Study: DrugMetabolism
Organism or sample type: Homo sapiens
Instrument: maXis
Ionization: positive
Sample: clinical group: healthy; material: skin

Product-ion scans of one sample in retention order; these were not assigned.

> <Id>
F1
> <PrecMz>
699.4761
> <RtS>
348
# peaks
81.0279 | 1
117.0870 | 1
133.0805 | 2
157.1194 | 1
166.0883 | 1
175.1264 | 1
177.1165 | 1
186.1242 | 2
221.1352 | 1
273.1880 | 1
422.2363 | 1
505.3533 | 1
563.3741 | 1
695.9358 | 1
696.5112 | 2
697.4902 | 2
697.5373 | 1
699.4751 | 100

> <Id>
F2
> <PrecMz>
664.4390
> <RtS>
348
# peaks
89.0551 | 2
117.0854 | 1
133.0837 | 2
177.1103 | 1
188.1029 | 1
199.1272 | 1
210.1160 | 1
221.1379 | 1
265.1671 | 1
276.1625 | 1
527.3018 | 1
653.4478 | 2
653.9338 | 1
661.4008 | 1
661.8900 | 1
661.9605 | 7
662.4589 | 5
664.4371 | 100

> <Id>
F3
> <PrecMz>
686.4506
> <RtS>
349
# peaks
81.0269 | 4
115.0728 | 5
117.0873 | 7
175.1311 | 5
185.1154 | 4
186.1236 | 10
215.1426 | 8
233.1734 | 4
244.1671 | 6
273.1881 | 3
389.2503 | 4
447.2932 | 5
505.3344 | 4
563.3764 | 3
621.4163 | 3
683.9744 | 7
684.4708 | 7
686.4509 | 100

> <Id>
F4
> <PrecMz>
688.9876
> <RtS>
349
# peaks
81.0274 | 4
115.0730 | 7
117.0881 | 7
175.1322 | 8
185.1157 | 8
186.1225 | 11
214.1384 | 3
215.1458 | 8
243.1564 | 3
244.1650 | 9
273.1861 | 5
302.2118 | 3
389.2534 | 3
505.3312 | 3
563.3744 | 3
686.4507 | 100
686.9520 | 81
687.4544 | 41

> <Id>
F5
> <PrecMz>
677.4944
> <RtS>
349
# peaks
99.0791 | 10
108.0831 | 37
115.0713 | 20
117.0886 | 39
133.0833 | 9
137.1041 | 32
166.1267 | 17
175.1318 | 45
195.1505 | 11
204.1541 | 26
233.1745 | 29
262.2015 | 11
291.2165 | 17
337.1056 | 37
338.1071 | 9
365.1359 | 100
366.1397 | 20
425.3098 | 8

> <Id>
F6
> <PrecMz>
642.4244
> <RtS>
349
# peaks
85.0965 | 1
89.0559 | 2
133.0846 | 2
155.0993 | 1
166.0894 | 1
177.1091 | 2
217.1067 | 1
221.1406 | 1
254.1392 | 1
631.4343 | 1
631.9334 | 1
632.4403 | 1
639.3850 | 1
639.4382 | 1
639.5060 | 1
639.9447 | 5
640.4468 | 4
642.4241 | 100

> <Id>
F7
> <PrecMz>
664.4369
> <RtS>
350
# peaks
87.0400 | 1
89.0556 | 3
117.0887 | 2
133.0837 | 3
144.0769 | 1
175.1345 | 2
177.1104 | 1
203.1497 | 1
358.2650 | 1
653.4523 | 2
661.3607 | 1
661.4070 | 2
661.4500 | 3
661.9597 | 5
662.3809 | 2
662.4535 | 6
662.9300 | 1
664.4370 | 100

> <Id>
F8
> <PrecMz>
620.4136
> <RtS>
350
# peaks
247.9314 | 3
274.9340 | 2
287.9518 | 4
289.9412 | 5
331.9528 | 6
349.9635 | 2
373.9662 | 3
393.9704 | 6
413.9750 | 5
415.9758 | 3
455.9889 | 4
475.9954 | 7
477.9873 | 9
540.0062 | 27
541.0071 | 4
558.0176 | 10
617.9363 | 4
620.4122 | 100

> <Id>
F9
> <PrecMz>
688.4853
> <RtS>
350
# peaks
81.0258 | 35
115.0719 | 30
117.0886 | 41
157.1008 | 26
175.1285 | 32
185.1142 | 45
186.1219 | 41
214.1361 | 24
215.1447 | 54
233.1744 | 29
243.1567 | 22
273.1868 | 35
302.2079 | 34
389.2499 | 23
447.2971 | 24
684.9565 | 31
686.4520 | 100
686.9496 | 97

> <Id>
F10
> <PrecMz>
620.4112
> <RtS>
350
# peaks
133.0842 | 1
177.1114 | 1
245.9370 | 2
289.9419 | 1
331.9545 | 2
393.9712 | 3
413.9775 | 2
415.9731 | 2
455.9866 | 2
475.9933 | 2
477.9890 | 4
540.0040 | 11
541.0021 | 2
558.0166 | 4
609.4236 | 2
617.9326 | 4
618.4373 | 3
620.4113 | 100

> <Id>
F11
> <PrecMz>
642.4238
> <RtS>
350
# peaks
89.0576 | 2
133.0842 | 2
144.0742 | 1
166.0792 | 1
210.1172 | 1
325.2110 | 1
337.1010 | 1
391.3080 | 1
567.2972 | 1
623.4882 | 1
631.4233 | 1
639.3804 | 1
639.4788 | 1
639.8793 | 1
639.9457 | 3
640.3638 | 1
640.4526 | 4
642.4236 | 100

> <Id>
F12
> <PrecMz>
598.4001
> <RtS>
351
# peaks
89.0535 | 1
133.0847 | 3
155.0960 | 1
177.1113 | 3
188.0990 | 1
199.1250 | 1
221.1399 | 1
243.1554 | 1
265.1678 | 1
461.2616 | 1
585.4124 | 1
587.4072 | 1
587.9238 | 1
588.4006 | 1
595.3487 | 1
595.9190 | 1
596.4180 | 2
598.3981 | 100

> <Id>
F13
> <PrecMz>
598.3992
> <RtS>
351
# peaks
89.0542 | 1
124.0783 | 1
133.0855 | 1
144.0749 | 1
177.1124 | 1
188.1010 | 1
210.1180 | 1
221.1356 | 1
421.2340 | 1
421.2579 | 1
587.4100 | 1
595.3538 | 1
595.4182 | 1
595.9229 | 3
596.4227 | 1
598.3982 | 100

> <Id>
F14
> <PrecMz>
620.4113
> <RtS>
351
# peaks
204.9727 | 4
245.9391 | 7
269.9373 | 6
289.9446 | 5
311.9458 | 5
331.9530 | 8
351.9571 | 4
393.9691 | 10
413.9781 | 8
415.9725 | 6
455.9848 | 8
475.9941 | 8
477.9885 | 12
540.0040 | 33
541.0071 | 5
558.0168 | 13
618.4376 | 5
620.4113 | 100

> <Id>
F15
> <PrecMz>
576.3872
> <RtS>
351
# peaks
89.0553 | 2
102.0634 | 1
133.0840 | 4
144.0756 | 1
166.0931 | 1
177.1102 | 3
188.1008 | 1
199.1260 | 1
210.1175 | 1
337.1075 | 3
439.2549 | 1
573.3448 | 1
573.4071 | 1
573.4387 | 1
573.8441 | 1
573.9092 | 1
574.4063 | 2
576.3850 | 100

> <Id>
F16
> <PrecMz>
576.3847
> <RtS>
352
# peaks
85.0975 | 1
89.0553 | 1
109.0933 | 1
133.0830 | 2
166.0880 | 1
199.1236 | 1
232.1246 | 1
254.1369 | 1
337.1074 | 1
365.1359 | 1
513.3848 | 1
565.3969 | 1
565.9058 | 1
573.3876 | 1
573.4193 | 2
573.9048 | 1
574.4075 | 1
576.3840 | 100

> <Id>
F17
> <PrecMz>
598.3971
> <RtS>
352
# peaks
89.0535 | 1
113.1291 | 1
144.0791 | 2
177.1117 | 2
211.1337 | 2
232.1289 | 1
233.1758 | 1
254.1351 | 1
336.2539 | 2
423.3819 | 1
433.3024 | 2
587.9109 | 1
595.3900 | 3
595.4221 | 2
595.9173 | 3
596.4217 | 2
596.5433 | 1
598.3977 | 100

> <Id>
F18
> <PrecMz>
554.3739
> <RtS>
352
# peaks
89.0565 | 3
111.1113 | 1
133.0837 | 6
144.0762 | 2
155.0984 | 2
177.1119 | 3
210.1144 | 1
221.1363 | 2
277.2156 | 2
295.2284 | 2
417.2387 | 1
550.6136 | 2
551.3795 | 1
551.6337 | 12
552.3542 | 2
552.3986 | 3
552.6340 | 3
554.3718 | 100

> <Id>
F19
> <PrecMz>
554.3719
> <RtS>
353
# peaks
89.0549 | 2
133.0833 | 2
179.1359 | 1
188.0975 | 1
210.1104 | 1
221.1412 | 2
232.1313 | 1
249.2246 | 1
295.2345 | 1
298.1744 | 1
299.0463 | 1
543.8799 | 2
550.6265 | 2
551.3334 | 1
551.6324 | 13
552.3570 | 1
552.6328 | 3
554.3714 | 100

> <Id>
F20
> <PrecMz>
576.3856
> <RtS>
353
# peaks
117.0885 | 3
133.0844 | 4
145.0951 | 2
221.1403 | 2
277.2208 | 3
278.2661 | 2
295.2180 | 3
296.2298 | 2
337.1032 | 4
365.1259 | 4
397.3465 | 2
573.3828 | 2
573.4166 | 4
573.8517 | 3
574.3452 | 2
574.3851 | 2
574.4261 | 2
576.3864 | 100

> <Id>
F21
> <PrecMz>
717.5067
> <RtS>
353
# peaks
99.0766 | 38
101.0931 | 29
115.0732 | 36
117.0877 | 70
175.1313 | 89
186.1233 | 100
215.1437 | 64
233.1777 | 39
244.1646 | 44
273.1861 | 88
291.2148 | 30
302.2068 | 54
389.2501 | 46
447.2886 | 60
563.3718 | 60
679.4589 | 41
715.5150 | 33
717.5049 | 40

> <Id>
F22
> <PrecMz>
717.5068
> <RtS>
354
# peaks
99.0767 | 22
117.0891 | 55
157.1033 | 43
175.1330 | 39
186.1228 | 100
206.1390 | 26
215.1446 | 84
233.1765 | 58
244.1674 | 59
273.1849 | 45
302.2059 | 22
331.2119 | 24
389.2555 | 44
447.2952 | 46
505.3342 | 45
563.3723 | 33
621.4185 | 29
715.5244 | 31

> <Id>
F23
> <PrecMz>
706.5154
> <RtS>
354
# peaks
87.0392 | 19
101.0926 | 15
108.0826 | 88
115.0726 | 39
117.0885 | 75
137.1042 | 67
166.1264 | 30
175.1318 | 100
204.1540 | 39
233.1747 | 93
262.1971 | 34
291.2173 | 34
337.1036 | 17
365.1398 | 52
702.9532 | 57
703.4557 | 39
703.5328 | 20
703.9610 | 23

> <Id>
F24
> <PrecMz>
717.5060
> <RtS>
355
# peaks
81.0265 | 28
99.0771 | 34
115.0720 | 28
117.0886 | 79
157.1028 | 37
175.1309 | 36
186.1237 | 99
215.1445 | 100
233.1735 | 42
244.1641 | 74
273.1873 | 69
302.2072 | 26
389.2513 | 46
447.2933 | 44
505.3349 | 54
563.3734 | 31
621.4208 | 29
679.4584 | 25

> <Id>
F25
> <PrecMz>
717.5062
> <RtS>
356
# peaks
115.0716 | 29
117.0878 | 58
157.1023 | 20
175.1306 | 42
186.1227 | 100
214.1365 | 23
215.1430 | 61
244.1649 | 65
273.1868 | 83
302.2080 | 45
331.2173 | 21
389.2540 | 46
447.2940 | 55
505.3324 | 35
563.3727 | 48
564.3792 | 23
621.4202 | 35
679.4629 | 30

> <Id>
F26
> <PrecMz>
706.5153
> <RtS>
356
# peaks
87.0403 | 18
99.0769 | 19
101.0921 | 19
108.0829 | 57
115.0727 | 28
117.0874 | 75
137.1033 | 54
157.1207 | 30
166.1254 | 45
175.1325 | 100
195.1472 | 20
204.1534 | 55
233.1749 | 88
262.1942 | 30
291.2173 | 24
349.2563 | 14
365.1360 | 13
425.3154 | 13

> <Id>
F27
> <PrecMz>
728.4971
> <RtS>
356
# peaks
85.0971 | 1
108.0865 | 1
117.0886 | 3
175.1322 | 1
186.1238 | 2
197.2231 | 2
255.2666 | 5
313.3118 | 1
389.2525 | 1
389.3649 | 14
390.3708 | 3
411.3425 | 2
412.3477 | 1
725.4772 | 1
725.5076 | 2
726.0125 | 2
726.5181 | 1
728.4967 | 100

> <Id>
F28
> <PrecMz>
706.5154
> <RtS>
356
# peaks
87.0399 | 15
108.0823 | 60
115.0729 | 38
117.0878 | 66
137.1035 | 53
157.1208 | 26
166.1269 | 42
175.1308 | 91
195.1475 | 18
204.1533 | 68
233.1756 | 100
262.1956 | 35
291.2173 | 38
365.1353 | 34
367.2659 | 18
425.3102 | 14
702.9565 | 27
703.4645 | 20

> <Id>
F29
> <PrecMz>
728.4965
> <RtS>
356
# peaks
137.1057 | 1
157.1132 | 1
175.1317 | 2
186.1218 | 1
215.1429 | 2
233.1737 | 2
389.2484 | 1
389.3628 | 2
390.3686 | 1
411.3525 | 2
505.3341 | 2
724.4625 | 1
724.9647 | 3
725.4844 | 1
726.0244 | 3
726.5273 | 2
726.9704 | 1
728.4974 | 100

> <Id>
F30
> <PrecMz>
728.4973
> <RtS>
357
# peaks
87.0418 | 1
108.0816 | 2
175.1343 | 2
195.1485 | 1
215.1403 | 1
233.1716 | 2
235.1675 | 1
244.1678 | 1
273.1967 | 1
718.0048 | 2
724.9816 | 2
725.4879 | 2
725.5333 | 2
726.0206 | 3
726.4730 | 2
726.5261 | 4
726.9823 | 2
728.4968 | 100
